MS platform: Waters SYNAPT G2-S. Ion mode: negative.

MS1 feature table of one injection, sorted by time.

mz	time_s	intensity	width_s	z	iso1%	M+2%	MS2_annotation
187.097	181	6.7e4	12	-	-	-
187.007	186	6.0e6	17	1	10	6
107.050	186	5.3e5	12	-	-	-
495.214	186	1.2e5	20	-	-	-
195.065	186	1.4e4	17	-	-	-
194.045	186	6.6e3	24	-	-	-
273.004	189	4.6e4	17	1	10	-
363.069	189	1.2e4	28	-	-	-
193.049	189	1.2e4	25	-	-	-
343.134	189	3.9e3	17	-	-	-
203.000	194	9.9e4	17	-	-	-
255.132	194	4.2e4	20	-	-	-
401.136	194	1.6e4	17	-	-	-
375.123	194	1.4e4	17	-	-	-
165.055	194	1.3e4	13	1	11	-
123.045	194	1.2e4	17	-	-	-
145.061	194	1.2e4	25	-	-	-
383.092	194	5.1e3	13	-	-	-
323.118	194	3.9e3	20	-	-	-
185.081	197	7.6e4	17	-	-	-
207.062	197	3.4e4	17	-	-	-
397.106	197	4.6e3	44	1	35	-
439.116	197	4.0e3	17	1	29	-
135.045	197	3.8e3	20	-	-	-
481.124	197	3.5e3	13	-	-	-
147.045	197	3.3e3	25	-	-	-
299.157	197	2.8e3	24	-	-	-
283.025	202	2.5e4	12	-	-	-
497.230	202	1.1e4	33	-	-	-
437.101	202	8.2e3	20	-	-	-
239.089	202	5.7e3	15	-	-	-
439.153	202	5.5e3	12	-	-	-
459.083	202	3.0e3	24	-	-	-
349.145	202	2.9e3	17	-	-	-
389.137	206	1.6e4	15	-	-	-
393.113	206	5.7e3	17	-	-	-
299.019	206	3.9e3	17	-	-	-
381.111	206	3.1e3	20	-	-	-
457.123	206	2.7e3	17	-	-	-
525.224	209	3.4e4	20	-	-	-
267.132	209	1.4e4	20	-	-	-
369.113	209	8.7e3	24	-	-	-
212.001	209	6.6e3	15	-	-	-
527.238	209	5.2e3	25	-	-	-
349.196	209	4.7e3	32	-	-	-
445.178	209	3.5e3	53	-	-	-
297.040	214	5.3e3	17	-	-	-
403.155	214	4.9e3	20	1	25	-
195.065	214	4.3e3	17	-	-	-
236.091	214	4.0e3	12	-	-	-
449.195	218	2.1e4	17	1	22	-
459.142	218	2.0e4	32	-	-	-
255.132	218	6.4e3	24	-	-	-
339.067	218	6.3e3	32	-	-	-
363.160	218	5.9e3	20	-	-	-
471.177	218	5.1e3	17	-	-	-
275.020	218	5.0e3	21	-	-	-
361.049	218	3.6e3	28	-	-	-
361.145	222	4.2e4	12	1	18	-
245.046	222	2.0e4	13	-	-	-
453.168	222	1.9e4	12	-	-	-
383.127	222	1.5e4	17	1	16	-
349.088	222	4.8e3	12	-	-	-
191.070	222	2.9e3	17	-	-	-
215.000	226	8.3e4	12	1	9	-
197.081	226	2.8e4	17	-	-	-
219.062	226	2.2e4	17	-	-	-
248.094	226	1.1e4	12	-	-	-
153.092	226	7.9e3	20	-	-	-
387.196	226	7.7e3	15	-	-	-
185.081	226	3.3e3	17	-	-	-
287.048	226	3.2e3	35	-	-	-
141.092	226	2.9e3	24	-	-	-
391.097	231	3.0e4	24	1	20	-
135.045	231	1.8e4	12	-	-	-
383.092	231	1.0e4	15	-	-	-
459.083	231	5.8e3	20	-	-	-
207.062	231	3.8e3	20	-	-	-
313.089	234	2.6e4	37	1	15	3
335.070	234	1.2e4	28	-	-	-
243.121	234	6.2e3	17	-	-	-
203.069	234	3.0e3	12	-	-	-
193.049	238	1.1e4	15	-	-	-
367.098	238	9.9e3	15	1	19	-
273.004	238	7.3e3	15	-	-	-
447.215	238	4.3e3	20	-	-	-
495.214	238	4.0e3	20	-	-	-
231.122	238	3.5e3	20	-	-	-
459.142	242	2.8e4	13	-	-	-
325.089	242	2.5e4	17	-	-	-
481.123	242	1.1e4	17	-	-	-
453.132	246	5.0e3	17	-	-	-
473.121	246	3.5e3	17	-	-	-
377.139	246	2.8e3	17	-	-	-
199.006	251	1.8e4	13	-	-	-
385.163	251	1.3e4	13	1	20	-
457.126	251	5.9e3	17	1	24	-
119.050	251	4.2e3	13	-	-	-
363.161	251	3.8e3	17	-	-	-
379.093	251	2.9e3	17	-	-	-
295.024	254	1.0e5	13	-	-	-
425.138	254	4.9e4	13	-	-	-
229.016	254	1.8e4	13	-	-	-
447.119	254	1.4e4	20	-	-	-
391.097	254	1.2e4	17	-	-	-
215.070	254	7.2e3	20	-	-	-
193.034	254	7.1e3	17	-	-	-
413.079	254	5.0e3	20	-	-	-
459.082	254	4.2e3	20	-	-	-
273.041	259	1.7e4	24	-	-	-
217.016	262	7.4e4	16	-	-	-
241.106	262	3.9e3	20	1	16	-
361.146	266	7.2e3	15	-	-	-
343.135	266	3.9e3	23	-	-	-
187.097	271	4.6e4	17	1	8	-
209.078	271	2.6e4	17	1	9	-
345.151	271	8.9e3	25	1	21	-
125.097	271	6.7e3	12	-	-	-
277.064	271	5.1e3	20	-	-	-
297.041	271	3.4e3	20	-	-	-
360.234	271	3.2e3	20	1	21	-
527.240	274	3.1e4	23	-	-	-
355.044	274	4.2e3	17	-	-	-
449.195	274	3.4e3	37	-	-	-
427.190	274	3.3e3	17	-	-	-
373.144	279	8.2e3	21	-	-	-
385.143	279	3.4e3	20	1	25	-
153.092	279	3.1e3	28	-	-	-
269.148	282	5.5e5	12	1	12	1	C13H21N2O4-
495.214	282	7.1e4	12	1	25	-
337.134	282	3.6e4	12	-	-	-
145.061	282	1.0e4	12	-	-	-
563.199	282	9.8e3	12	-	-	-
455.184	282	8.7e3	17	-	-	-
396.106	282	6.1e3	20	-	-	-
243.122	282	6.0e3	24	-	-	-
207.149	282	5.6e3	12	-	-	-
259.026	282	4.9e3	17	-	-	-
333.202	282	4.1e3	17	1	22	-
525.225	282	4.0e3	28	-	-	-
283.025	282	2.9e3	17	-	-	-
345.150	287	2.9e5	12	1	15	-
413.135	287	2.8e4	12	-	-	-
541.254	287	2.0e4	12	1	28	-
361.145	287	1.3e4	15	-	-	-
691.303	287	5.4e3	25	-	-	-
405.118	287	5.1e3	12	-	-	-
481.120	287	3.8e3	20	-	-	-
375.159	287	3.2e3	15	-	-	-
405.170	291	1.5e5	17	1	16	-
427.151	291	2.9e4	12	1	19	-
485.157	291	1.8e4	12	-	-	-
347.166	291	5.5e3	20	-	-	-
495.136	291	5.3e3	15	-	-	-
385.180	291	3.7e3	20	-	-	-
327.104	294	9.5e3	20	-	-	-
395.090	294	3.7e3	15	-	-	-
203.127	294	3.2e3	23	-	-	-
445.199	294	2.9e3	12	-	-	-
319.187	299	9.1e4	20	-	-	-
387.173	299	2.7e4	13	-	-	-
231.031	299	5.5e3	13	-	-	-
425.138	299	4.3e3	12	-	-	-
509.229	302	2.7e4	16	1	31	-
577.214	302	7.0e3	23	-	-	-
201.021	302	6.4e3	16	-	-	-
217.016	307	1.0e4	13	-	-	-
383.147	307	4.7e3	16	-	-	-
433.200	307	4.2e3	25	-	-	-
399.178	311	5.7e3	16	-	-	-
174.955	311	4.7e3	77	-	-	-
247.057	315	5.1e3	28	-	-	-
429.188	315	3.8e3	15	1	28	-
389.085	319	2.2e4	20	-	-	-
425.175	322	2.3e4	23	-	-	-
360.234	322	1.1e4	20	1	18	3
243.122	322	8.6e3	12	1	13	-
513.225	322	7.9e3	12	1	30	5
433.201	322	4.6e3	15	1	22	-
265.103	322	4.4e3	20	-	-	-	C12H18NaO5-
193.034	322	3.1e3	15	-	-	-
389.139	322	2.9e3	12	1	23	-
361.145	327	6.3e3	16	1	21	-
338.066	327	4.8e3	12	-	-	-
381.133	327	4.3e3	12	-	-	-
112.985	335	4.6e3	68	-	-	-
229.016	335	3.9e3	16	-	-	-	C9H9O5S-
509.230	339	4.0e4	17	-	-	-
405.170	339	6.7e3	20	-	-	-
273.168	339	3.6e3	25	1	17	-
485.158	339	3.0e3	20	-	-	-
355.099	344	1.4e4	20	-	-	-
199.097	344	1.3e4	15	-	-	-
221.078	344	8.6e3	15	-	-	-	C10H14NaO4-
439.155	347	4.0e5	12	1	19	-
461.136	347	8.9e4	20	-	-	-
473.138	347	2.1e4	12	-	-	-
451.118	347	4.1e3	20	-	-	-
383.130	347	3.1e3	17	-	-	-
339.105	347	3.0e3	28	-	-	-
